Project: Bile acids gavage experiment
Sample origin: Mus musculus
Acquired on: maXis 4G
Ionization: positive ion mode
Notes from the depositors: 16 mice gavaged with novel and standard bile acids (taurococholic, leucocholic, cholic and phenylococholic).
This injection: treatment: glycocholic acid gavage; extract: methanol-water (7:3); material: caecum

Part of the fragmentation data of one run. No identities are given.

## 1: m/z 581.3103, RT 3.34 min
**> 25 %** 563.2842, 397.2063, 326.1707, 243.1337, 215.1390
**5–25 %** 581.3166, 564.2891, 510.2914, 415.2158, 398.2081, 379.1961, 351.2012, 344.1804, 327.1710, 308.1602, 286.1756, 244.1374, 225.1231, 216.1417, 197.1294, 173.0936, 145.0993

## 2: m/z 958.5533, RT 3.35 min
**> 25 %** 958.5577
**5–25 %** 741.3397, 229.1566, 215.1415
**≤ 5 %** 955.4532, 631.3727, 624.3483, 585.3256, 542.2611, 513.2587, 483.2960, 472.2329, 447.2658, 442.2549, 380.2116, 333.2075, 297.1603, 265.1374, 245.0934, 242.1425, 229.0855, 197.1309

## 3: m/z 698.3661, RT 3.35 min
**> 25 %** 698.3688, 563.2835, 438.2292, 351.2023, 326.1735, 323.2076, 298.1029, 272.1605, 252.1337, 244.1659, 243.1332, 215.1382, 211.1469, 197.1268, 187.0778, 155.0832, 129.1053, 127.0890, 86.1024
**5–25 %** 567.2786, 229.1535, 217.0852

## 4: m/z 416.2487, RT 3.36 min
**> 25 %** 401.2856, 300.1182, 288.2020, 271.1760, 243.1342, 227.1744, 215.1392, 203.1034, 199.1806, 189.0881, 175.1200, 171.0780, 161.0941, 143.0843, 116.0745, 86.1021
**5–25 %** 402.2897, 231.0986, 213.0873, 158.0947, 129.1051, 102.0587

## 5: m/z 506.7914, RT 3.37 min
**> 25 %** 489.2826, 488.7790, 472.3227, 464.7684, 447.2734, 446.7691, 425.7658, 359.2354, 293.1582, 265.1649, 264.0956, 247.1544, 236.1042, 229.1567, 187.1085, 175.1199, 152.0842, 110.0755, 86.1016
**5–25 %** 437.7647, 349.1850, 180.0784

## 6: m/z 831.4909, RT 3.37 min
**> 25 %** 831.4915
**5–25 %** 828.4254
**≤ 5 %** 829.4286, 586.2738, 529.2619, 439.2348, 431.2111, 388.1900, 385.2087, 263.1435, 260.1128, 247.1458, 244.1306, 243.1072, 229.1585, 229.1242, 215.1371, 214.1190, 201.0847, 199.1090, 173.1315, 171.0801

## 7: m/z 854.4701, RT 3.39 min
**> 25 %** 669.3735, 668.3728, 651.3440, 555.2847, 538.2554
**5–25 %** 854.4698, 652.3530, 640.3764, 623.3450, 556.2851, 527.2899, 510.2682, 442.2693, 442.1986, 427.2229, 425.1779, 356.1866, 341.2176, 328.1576, 228.1334, 200.1048, 187.1076

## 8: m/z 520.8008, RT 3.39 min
**> 25 %** 155.0843, 127.0905
**5–25 %** 498.2946, 413.1987, 330.1667, 274.1011, 270.1437, 252.1347, 248.1615, 229.1534, 229.1177, 217.0823, 215.1430, 201.1261, 200.1385, 197.1284, 187.1095, 169.1370, 147.1154, 143.1195, 136.0773, 129.1044

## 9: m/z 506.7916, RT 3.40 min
**> 25 %** 460.2744, 331.2322, 314.1685, 242.1494, 225.1235, 201.0874, 197.1305, 147.1158, 136.0788, 131.1207, 86.1018
**5–25 %** 443.2116, 442.2463, 422.2581, 260.1999, 243.1392, 215.1398, 214.1548, 208.0975, 201.1274, 187.1111, 129.1057

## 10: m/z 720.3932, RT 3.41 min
**> 25 %** 720.3959, 396.2213
**5–25 %** 718.3745, 717.3789, 589.2802, 585.3121, 584.3076, 566.2914, 490.2124, 483.2556, 480.2118, 472.2046, 409.1703, 397.2248, 325.1875, 297.1544, 226.1185, 215.1422, 201.0904, 200.1062, 169.0981, 101.0762

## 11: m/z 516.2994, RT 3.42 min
**> 25 %** 203.1024, 201.1230, 173.1293
**5–25 %** 258.1305, 243.1320, 229.1217, 217.0796, 215.1413, 206.1150, 197.1305, 187.1107, 183.1495, 175.1210, 171.1162, 156.0799, 155.0838, 141.1059, 136.0777, 129.1055, 120.0857, 110.0773, 86.0990

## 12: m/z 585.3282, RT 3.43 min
**> 25 %** 343.1607, 300.1913, 230.0766
**5–25 %** 529.3303, 428.2868, 344.1624, 315.1627, 299.1648, 298.1383, 242.1480, 231.0800, 230.1498, 229.1549, 229.1165, 215.1389, 213.0501, 202.0816, 186.0893, 178.0726, 136.0793, 129.1058, 86.1008

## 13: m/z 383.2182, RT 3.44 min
**> 25 %** 260.1066, 246.1815, 214.1553, 149.0774, 147.1148, 130.0888, 120.0848, 110.0753, 104.0585
**5–25 %** 261.1611, 261.1110, 243.0809, 242.1501, 233.1660, 224.1375, 219.1483, 197.1253, 196.1426, 175.1200, 129.1074, 129.0711, 121.0902

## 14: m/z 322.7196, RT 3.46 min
**> 25 %** 260.1995, 197.1304, 187.1443, 147.1155, 143.1207, 130.0897, 129.1045, 86.1010
**5–25 %** 317.2126, 310.2122, 242.1832, 215.1398, 188.1466, 183.1517, 171.1148, 169.1398, 164.0732, 148.1194, 144.1256, 142.1220, 141.0999, 84.0864

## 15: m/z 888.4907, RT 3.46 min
**> 25 %** 888.4919
**5–25 %** 600.2598, 499.2845, 471.2957, 390.2119, 386.1986
**≤ 5 %** 687.2930, 685.3643, 669.2855, 657.3709, 648.3521, 647.3473, 586.2928, 560.3173, 487.1856, 400.2180, 391.2144, 368.1890, 357.1889, 242.1536, 229.1539, 215.1388

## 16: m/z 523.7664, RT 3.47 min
**> 25 %** 489.2757, 333.1872, 316.1267, 298.1161, 288.1331, 270.1271, 244.1667, 243.1315, 229.1169, 228.1378, 215.1411, 201.1270, 187.1095, 187.0716, 185.1674, 173.1306, 157.0623, 136.0806, 129.1057, 120.0841, 110.0756, 86.1008

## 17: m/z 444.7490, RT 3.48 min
**> 25 %** 442.2670, 390.2109, 206.1179, 204.1353, 159.0940, 143.1208, 143.0839, 115.0898
**5–25 %** 425.2422, 391.2111, 258.1447, 244.1269, 242.1501, 215.1398, 207.1198, 205.1339, 197.1290, 187.1451, 187.1086, 147.1150, 129.1061, 86.1014

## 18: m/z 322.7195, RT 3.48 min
**> 25 %** 187.1452, 147.1164, 143.1204, 130.0912, 86.1024
**5–25 %** 260.1936, 243.1691, 224.1736, 215.1378, 201.0787, 198.1303, 197.1284, 190.0801, 182.0859, 169.1367, 152.1092, 144.1223, 142.1249, 136.0780, 129.1046, 120.0854, 102.0605

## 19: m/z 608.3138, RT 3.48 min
**> 25 %** 265.1174, 249.1221, 237.1235
**5–25 %** 608.3185, 502.2521, 440.2178, 405.1766, 387.1672, 277.1196, 276.1283, 266.1193, 244.1691, 238.1251, 235.1175, 231.1144, 215.1385, 183.1497, 147.1136, 129.1060, 120.0850, 110.0766, 101.0751

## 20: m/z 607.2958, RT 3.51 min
**> 25 %** 265.1185, 237.1238
**5–25 %** 605.3387, 589.3333, 492.2918, 327.1664, 322.1888, 279.1380, 266.1222, 246.1846, 238.1279, 235.1143, 229.1175, 215.1462, 201.1240, 173.0937, 155.0834, 147.1158, 127.0905, 120.0844, 101.0739, 86.1031

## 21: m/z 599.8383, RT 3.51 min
**> 25 %** 510.2900, 397.2067, 371.2269, 282.1808, 169.0987
**5–25 %** 511.2967, 482.2971, 398.2095, 372.2307, 326.1701, 283.1839, 254.1855, 229.1198, 203.1396, 201.1239
**≤ 5 %** 492.2880, 379.1970, 373.2307, 369.2116, 327.1690, 229.1528, 170.1022

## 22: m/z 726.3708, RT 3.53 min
**> 25 %** 726.3722, 213.1601, 185.1658
**5–25 %** 724.4066, 724.3438, 723.3436, 620.8016, 620.2969, 590.2837, 475.2594, 447.2997, 446.2952, 360.2260, 359.2624, 263.1018, 260.1960, 244.1317, 235.1071, 214.1639, 186.1708, 147.1158, 120.0829

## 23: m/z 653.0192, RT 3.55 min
**> 25 %** 639.3839, 568.3433, 493.1992, 244.1656, 231.0965, 171.1144, 143.1200
**5–25 %** 651.3321, 596.3156, 595.9773, 569.3470, 459.2390, 403.1912, 402.6927, 358.2051, 325.1820, 227.1039, 215.1392, 203.1049, 187.1079, 172.1170, 86.1021

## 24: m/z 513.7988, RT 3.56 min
**> 25 %** 446.2598, 442.2764, 279.1161, 252.1267, 251.1209, 206.1010, 120.0847
**5–25 %** 447.2640, 350.1482, 282.1449, 271.1382, 248.1608, 230.1475, 229.1561, 227.1759, 215.1391, 199.1792, 199.1086, 171.1140, 143.1189, 104.0573, 86.1012

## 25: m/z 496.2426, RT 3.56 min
**> 25 %** 215.1401, 203.1019, 201.1238, 189.0871, 185.0961, 175.1201, 173.1302, 129.1051, 120.0847
**5–25 %** 401.2839, 360.1431, 231.0987, 229.1198, 219.1509, 217.0820, 213.0883, 195.0755, 174.1318, 171.1143, 143.1225, 130.0908, 130.0669

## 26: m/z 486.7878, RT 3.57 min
**> 25 %** 477.7832, 314.1706, 246.1817, 229.1550, 202.1206, 201.0884, 185.0944, 184.1095, 147.1152, 140.0738, 130.0887, 129.1051
**5–25 %** 397.2074, 369.2093, 359.2616, 256.1674, 230.1153, 215.1392, 212.1048, 185.1292, 157.1354, 86.1016

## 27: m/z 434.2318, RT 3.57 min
**> 25 %** 345.2237, 232.1402, 226.1198, 175.1209
**5–25 %** 346.2262, 325.0664, 282.0697, 245.0763, 243.1427, 230.0773, 217.0816, 215.1381, 215.1150, 213.0519, 209.0928, 202.0834, 197.1292, 185.0582, 184.0719, 129.1053, 102.0587, 86.1014

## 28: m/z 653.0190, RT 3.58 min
**> 25 %** 651.3486, 650.8467
**5–25 %** 642.3373, 639.3814, 596.3190, 595.9872, 568.3439, 536.3106, 458.3089, 345.2219, 244.1651, 230.0770, 171.1143, 143.1207
**≤ 5 %** 574.2839, 569.3462, 493.2018, 459.2398, 402.6964, 393.6916, 359.1218, 232.1408

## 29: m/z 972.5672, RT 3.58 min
**> 25 %** 972.5730
**5–25 %** 970.5044, 955.5497, 809.4637, 743.3629, 727.3978, 650.8557, 639.3164, 560.2757, 556.2692, 529.2168, 445.1910, 442.2701, 414.2253, 366.1350, 359.2671, 295.1323, 277.1105, 263.1376, 229.1561, 213.1221, 101.0773

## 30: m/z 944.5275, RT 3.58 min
**> 25 %** 944.5291
**5–25 %** 942.5466, 942.4667, 696.3571, 572.3263, 455.2181, 286.1721, 263.1400, 242.1535, 229.1486, 215.1449, 171.1198
**≤ 5 %** 941.4690, 700.3823, 608.2955, 586.3209, 502.2116, 456.2207, 415.2155, 342.1290, 294.1429, 185.1290

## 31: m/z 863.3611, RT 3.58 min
**> 25 %** 863.3704, 861.4574, 359.1301, 302.1050
**5–25 %** 860.4468, 860.4135, 817.3924, 795.2862, 712.7953, 651.8539, 650.8388, 523.1956, 522.1924, 494.1913, 429.2352, 421.2343, 420.2174, 360.1358, 274.1202, 242.0812, 234.1414, 187.1123

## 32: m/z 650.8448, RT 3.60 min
**> 25 %** 650.8468
**5–25 %** 642.3311, 639.3821, 568.3442, 458.3098, 359.1166, 345.2198, 244.1653, 232.1413, 230.0765, 215.1382, 171.1142, 143.1197
**≤ 5 %** 648.3300, 642.8344, 596.3149, 569.3540, 493.2007, 488.1606, 325.1843, 285.1774, 136.0782

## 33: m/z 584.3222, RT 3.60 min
**> 25 %** 479.2514, 455.2094, 342.1306, 215.1390, 213.0848, 211.1442, 183.1490
**5–25 %** 481.2490, 428.2556, 357.2101, 357.1761, 343.1271, 263.1387, 244.1307, 244.0925, 229.1556, 227.1018, 201.1241, 199.1800, 187.1093, 185.0937, 86.1013

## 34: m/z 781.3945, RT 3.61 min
**> 25 %** 781.3871, 229.1546
**5–25 %** 779.4520, 779.3950, 779.3074, 778.4205, 777.4688, 764.3322, 727.3611, 661.2994, 571.3057, 497.2489, 496.2493, 468.2499, 443.2234, 316.1846, 306.1482, 242.1497, 230.1506, 230.1141, 219.1083, 120.0850

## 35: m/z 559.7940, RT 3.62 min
**> 25 %** 445.2761, 428.2459, 410.2463, 400.2557, 375.1480, 357.1419, 315.1660, 297.1549, 275.1709, 274.1034, 258.1446, 229.1520, 217.0809, 215.1382, 201.1248, 173.1310, 159.0775, 131.0844, 120.0839, 86.1011
**5–25 %** 240.1329, 147.1152

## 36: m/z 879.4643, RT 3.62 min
**> 25 %** 879.4675, 740.8922
**5–25 %** 877.4168, 741.8979, 741.3925, 672.3828, 585.3629, 558.3278, 375.2207, 277.1520, 260.1965, 249.1608, 147.1165
**≤ 5 %** 876.4723, 876.4418, 870.9720, 742.3960, 559.3256, 487.2883, 376.2244, 374.2065, 282.1817

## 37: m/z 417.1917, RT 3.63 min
**> 25 %** 245.1869, 243.1064, 237.1232, 235.1170, 225.0995, 207.1248, 192.1060, 175.1215, 171.1151, 157.1348, 156.0777, 143.1208, 136.0789, 120.0844, 110.0744, 86.1011
**5–25 %** 342.1740, 285.1313, 212.1201, 166.0605, 129.1037, 116.0732

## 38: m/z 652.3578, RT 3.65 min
**> 25 %** 568.3470, 320.1591, 201.1232, 171.1150, 143.1194
**5–25 %** 650.3238, 639.3621, 493.2005, 336.1917, 279.1340, 270.1776, 263.1394, 263.1053, 258.1459, 244.1650, 244.1300, 229.1538, 215.1391, 201.0875, 173.1317, 120.0837, 86.1010

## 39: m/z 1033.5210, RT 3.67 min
**> 25 %** 1033.5249, 600.3412, 599.3383, 506.2249, 435.1886
**5–25 %** 619.3044, 581.3331, 571.3462, 529.3038, 528.3037, 510.2944, 508.2270, 507.2274, 487.2595, 486.2520, 468.2444, 437.1915, 436.1926, 415.2164, 397.2041
**≤ 5 %** 884.4699, 357.2146

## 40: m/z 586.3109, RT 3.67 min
**> 25 %** 326.1653, 277.1554, 260.1946, 249.1590, 229.1554, 215.1374, 211.1439, 183.1513, 136.0784
**5–25 %** 488.3117, 413.2025, 396.2234, 375.2202, 357.2063, 357.1780, 284.1950, 282.1799, 250.1660, 199.1797, 187.1099, 185.1295, 147.1128

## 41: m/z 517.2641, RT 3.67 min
**> 25 %** 435.1885, 415.2163, 397.2060, 326.1727, 285.1541, 251.1068, 243.1340, 233.0955, 215.1390, 197.1300, 173.0941, 150.0607, 136.0780
**5–25 %** 286.1806, 231.1151, 211.1469, 201.1219, 175.1243, 173.1312, 143.1206, 120.0848, 86.1010

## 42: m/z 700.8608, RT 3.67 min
**> 25 %** 229.1545
**5–25 %** 316.1847, 277.1542, 249.1578, 230.1564
**≤ 5 %** 554.2635, 487.2911, 472.2028, 374.2079, 282.1790, 231.1636, 215.1394, 211.1463, 183.1494, 136.0779, 120.0829

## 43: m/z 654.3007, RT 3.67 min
**> 25 %** 270.1819, 229.1572, 225.1604, 201.1233, 173.1309, 171.1141, 143.1207
**5–25 %** 652.3314, 637.2525, 569.2480, 522.2230, 520.2238, 407.1940, 371.2254, 263.1409, 235.1066, 216.0995, 187.1427, 147.1180, 144.1222, 136.0786, 86.1047

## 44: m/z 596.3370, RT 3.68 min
**> 25 %** 427.2893, 327.1979, 314.2065, 296.1976, 249.1240, 246.0881, 245.1315, 229.1536, 229.1170, 217.1365, 215.1371, 214.1193, 213.1618, 201.1232, 186.1246, 185.1676, 173.1295, 171.1142, 169.1358, 136.0775, 86.1022
**5–25 %** 183.1534

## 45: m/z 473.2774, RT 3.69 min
**> 25 %** 314.6915, 171.1143, 143.1207, 120.0844
**5–25 %** 444.2907, 397.2386, 388.2256, 331.2085, 315.1934, 314.1816, 298.1763, 263.1393, 245.1278, 232.1402, 229.1543, 217.1347, 215.1395, 201.1236, 187.1457, 185.0938, 175.1205, 121.0873

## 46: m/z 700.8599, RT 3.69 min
**> 25 %** 229.1546
**5–25 %** 316.1848, 277.1533, 249.1596, 230.1590
**≤ 5 %** 672.3763, 584.3350, 571.2762, 558.3186, 487.2928, 471.2439, 376.1877, 374.2073, 358.1641, 317.1913, 243.1338, 231.1650, 215.1449, 211.1449, 183.1498, 136.0795

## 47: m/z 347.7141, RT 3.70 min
**> 25 %** 251.1498, 223.1549, 178.1350, 110.0752
**5–25 %** 344.1711, 316.1755, 303.1693, 302.1612, 268.1719, 252.1501, 242.1461, 233.1411, 224.1586, 179.1406, 157.1374, 138.0690, 132.1044, 120.0853, 86.1009
**≤ 5 %** 136.0821, 111.0802, 84.0513

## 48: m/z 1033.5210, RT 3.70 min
**> 25 %** 1033.5288, 600.3447, 599.3392, 506.2244, 435.1868
**5–25 %** 1031.5232, 1029.4587, 694.4345, 639.3306, 619.3146, 581.3396, 555.2805, 528.2982, 436.1904, 415.2166, 397.2014, 394.1943, 263.1392, 229.1643, 215.1380, 204.0970, 187.1056

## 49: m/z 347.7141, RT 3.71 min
**> 25 %** 344.1702, 251.1485, 223.1557, 178.1348, 110.0750
**5–25 %** 303.1649, 302.1598, 268.1725, 252.1426, 242.1465, 224.1568, 206.1287, 203.1382, 197.1350, 183.1436, 164.0822, 138.0684, 136.0884, 132.1037, 120.0842, 86.1010, 84.0504

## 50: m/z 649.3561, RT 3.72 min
**> 25 %** 561.2149, 495.2909, 494.9541, 440.2476, 375.1527, 371.2245, 357.2487, 284.1949, 268.1656, 258.1068, 202.0864, 201.1256, 201.0857, 197.1291, 187.0738, 171.1132, 169.1350, 169.0985, 143.1196
**5–25 %** 646.3716, 329.1476, 228.0992

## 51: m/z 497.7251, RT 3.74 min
**> 25 %** 425.2245, 411.7010, 398.1765, 302.1525, 229.1539, 215.1401, 212.1074, 201.1274, 177.1053, 173.1299, 173.0580, 129.1039, 127.0556, 120.0842
**5–25 %** 495.2239, 278.1493, 268.1681, 207.1163, 187.1442, 147.1129, 145.0588, 136.0777

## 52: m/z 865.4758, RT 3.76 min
**> 25 %** 863.9361, 863.4344, 862.4472, 862.4084, 844.4076, 658.3368, 583.3383, 582.3223, 543.2831, 542.2813, 529.2970, 491.2564, 458.2541, 440.2425, 416.2149, 371.2332, 284.1988, 263.1403, 244.1295, 229.1550, 215.1417, 86.1018

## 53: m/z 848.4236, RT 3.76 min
**> 25 %** 848.4294, 846.4754, 845.4736, 844.4710, 808.0037, 543.2861, 542.2831, 443.2130
**5–25 %** 650.3206, 616.2936, 544.2919, 515.2918, 514.2837, 478.2698, 477.2703, 444.2114, 429.1959, 328.1870, 263.1359, 215.1016, 213.1568, 204.0840

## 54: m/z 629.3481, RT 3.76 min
**> 25 %** 627.3688, 627.3276, 515.2628, 399.2291, 286.1385, 269.1899, 229.1554, 229.1157, 215.1391, 129.1087
**5–25 %** 514.2862, 415.2120, 371.2285, 328.1819, 263.1289, 248.1479, 244.1679, 241.1938, 227.1769, 213.1572, 187.1077, 120.0847

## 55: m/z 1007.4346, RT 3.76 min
**> 25 %** 999.9227, 999.4268, 998.9221, 817.3919, 793.3154, 630.2467, 574.2350, 573.2323, 545.2246, 420.2178, 387.1516, 234.1466
**5–25 %** 1005.5110, 1000.4265, 931.4251, 850.3466, 818.3983, 794.3246, 760.3635, 631.2485, 272.1228, 147.1156

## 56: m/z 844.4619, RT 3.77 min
**> 25 %** 844.4670, 443.2164
**5–25 %** 542.2829, 514.2823, 429.1954, 429.1638, 357.1798, 344.1429, 328.1855, 315.2078, 312.1909, 263.1453, 245.1288, 244.1338, 244.0956, 243.1363, 242.1501, 229.1511, 226.1267, 215.1396, 215.1020, 201.1259

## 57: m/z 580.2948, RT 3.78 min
**> 25 %** 557.2925, 555.2780, 498.2536, 469.2385, 403.1831, 385.1720, 355.1620, 331.1908, 316.1487, 298.1367, 249.1215, 244.1301, 227.1033, 211.1470, 203.1399, 203.0687, 202.1279, 201.1229, 120.0839, 86.1023
**5–25 %** 558.3055, 442.1938

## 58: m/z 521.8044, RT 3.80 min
**> 25 %** 428.2587, 363.2180, 185.0924, 171.1144, 143.1207, 120.0846
**5–25 %** 436.7544, 363.7188, 331.1882, 329.1947, 318.1778, 298.1786, 264.1411, 263.1383, 245.1241, 218.1034, 217.1313, 215.1389, 201.1237, 173.1326, 157.0999, 86.1023

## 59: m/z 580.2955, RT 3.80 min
**> 25 %** 385.1705, 355.1616, 298.1395, 263.1356, 229.1202, 215.1378, 203.1396, 201.1241, 120.0831, 86.1020
**5–25 %** 557.2927, 327.1720, 302.1730, 228.1307, 225.1249, 215.1051, 202.1235, 187.1101, 185.1681, 136.0752, 129.1076, 104.0571

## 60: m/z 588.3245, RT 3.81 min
**> 25 %** 343.1601, 260.1967, 229.1559, 215.1406, 201.1269, 197.1257, 187.1449, 147.1156, 136.0792, 86.1024
**5–25 %** 588.3165, 579.3191, 263.1414, 229.1150, 228.1357, 214.1551, 213.1559, 183.1148, 175.1212, 173.1302, 171.1147, 120.0848

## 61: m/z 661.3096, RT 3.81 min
**> 25 %** 584.3438, 471.2524, 385.2381, 284.1995, 272.1621, 260.1596, 229.1527, 215.1365, 201.1234, 171.1141, 147.0780, 143.1213, 86.1024
**5–25 %** 661.3076, 659.3469, 637.2402, 454.2352, 326.1695, 325.1909, 212.1027, 187.1086, 120.0861

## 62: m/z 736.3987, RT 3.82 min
**> 25 %** 734.3916, 471.2563, 325.1889, 229.1577, 215.1363
**5–25 %** 733.3687, 679.3971, 584.3358, 473.2670, 472.2546, 456.2339, 303.1739, 286.1689, 244.1285, 227.1773, 219.1309, 216.1006, 212.1000, 185.1691, 185.1284, 136.0791, 132.1039

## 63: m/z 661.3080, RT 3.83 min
**> 25 %** 584.3410, 471.2551, 284.1941, 229.1527, 212.1045, 171.1137, 147.0784, 143.1197, 86.1020
**5–25 %** 472.2519, 385.2475, 344.1789, 334.1418, 325.1852, 300.1550, 296.1939, 260.1602, 215.1391, 201.1181, 187.1100, 130.0540, 120.0853
